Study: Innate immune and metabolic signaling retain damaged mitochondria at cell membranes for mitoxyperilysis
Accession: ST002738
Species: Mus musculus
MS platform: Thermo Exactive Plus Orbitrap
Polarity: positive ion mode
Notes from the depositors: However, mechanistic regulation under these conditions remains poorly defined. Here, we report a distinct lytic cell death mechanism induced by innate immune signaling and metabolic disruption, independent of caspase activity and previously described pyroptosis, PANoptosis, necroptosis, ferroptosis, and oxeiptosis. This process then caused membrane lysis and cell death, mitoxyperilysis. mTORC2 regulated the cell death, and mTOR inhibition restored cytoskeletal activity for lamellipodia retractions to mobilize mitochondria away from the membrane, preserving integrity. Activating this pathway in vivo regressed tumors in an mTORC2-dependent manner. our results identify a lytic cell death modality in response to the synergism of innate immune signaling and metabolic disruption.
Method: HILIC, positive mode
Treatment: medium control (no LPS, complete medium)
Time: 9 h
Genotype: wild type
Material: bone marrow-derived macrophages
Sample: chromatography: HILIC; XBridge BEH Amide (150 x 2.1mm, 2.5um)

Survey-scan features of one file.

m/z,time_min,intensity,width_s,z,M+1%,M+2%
230.2473,9.97,1.9e6,31,1,17,-
183.1621,9.97,1.4e6,78,1,10,-
734.5679,9.97,6.3e5,14,1,62,-
704.5198,9.97,5.4e5,7,-,-,-
744.5515,9.97,3.5e5,12,1,50,-
746.5676,9.97,3.3e5,17,1,40,-
720.5512,9.97,2.4e5,10,-,-,-
383.1624,9.97,1.9e5,24,-,-,-
766.5331,9.97,1.9e5,14,-,-,-
706.5357,10.01,1.6e6,10,1,35,-
718.5357,10.01,4.0e5,12,1,43,-
353.1155,10.01,3.4e5,17,-,-,-
530.2867,10.01,2.2e5,10,-,-,-
811.6662,10.01,1.9e5,14,1,51,-
705.5879,10.05,2.1e6,10,1,44,11
155.1541,10.05,1.8e6,31,1,9,-
727.5701,10.05,4.7e5,10,1,38,-
150.0582,10.09,4.5e5,14,-,-,-
345.0903,10.09,3.1e5,14,-,-,-
339.1362,10.09,3.0e5,19,-,-,-
786.6535,10.09,2.8e5,14,-,-,-
165.1394,10.09,2.1e5,64,-,-,-
323.1084,10.13,7.6e5,14,-,-,-
184.0726,10.13,6.6e5,9,-,-,-
368.1662,10.13,2.7e5,12,-,-,-
426.1684,10.13,2.4e5,9,-,-,-
396.1975,10.13,2.0e5,12,-,-,-
731.6039,10.17,2.3e6,14,1,47,10
309.1258,10.17,1.1e6,26,1,15,-
753.5842,10.17,3.5e5,12,1,55,-
729.5881,10.17,3.2e5,14,-,-,-
717.5879,10.21,8.1e5,14,1,49,-
281.1849,10.21,2.5e5,31,-,-,-
82.0525,10.25,1.8e6,7,-,-,-
343.2104,10.25,1.1e6,335,-,-,-
81.0447,10.25,9.9e5,9,-,-,-
428.3724,10.25,9.3e5,12,1,31,-
124.9997,10.25,8.5e5,16,-,-,-
726.0563,10.25,8.3e5,9,-,-,-
85.0396,10.25,7.8e5,12,-,-,-
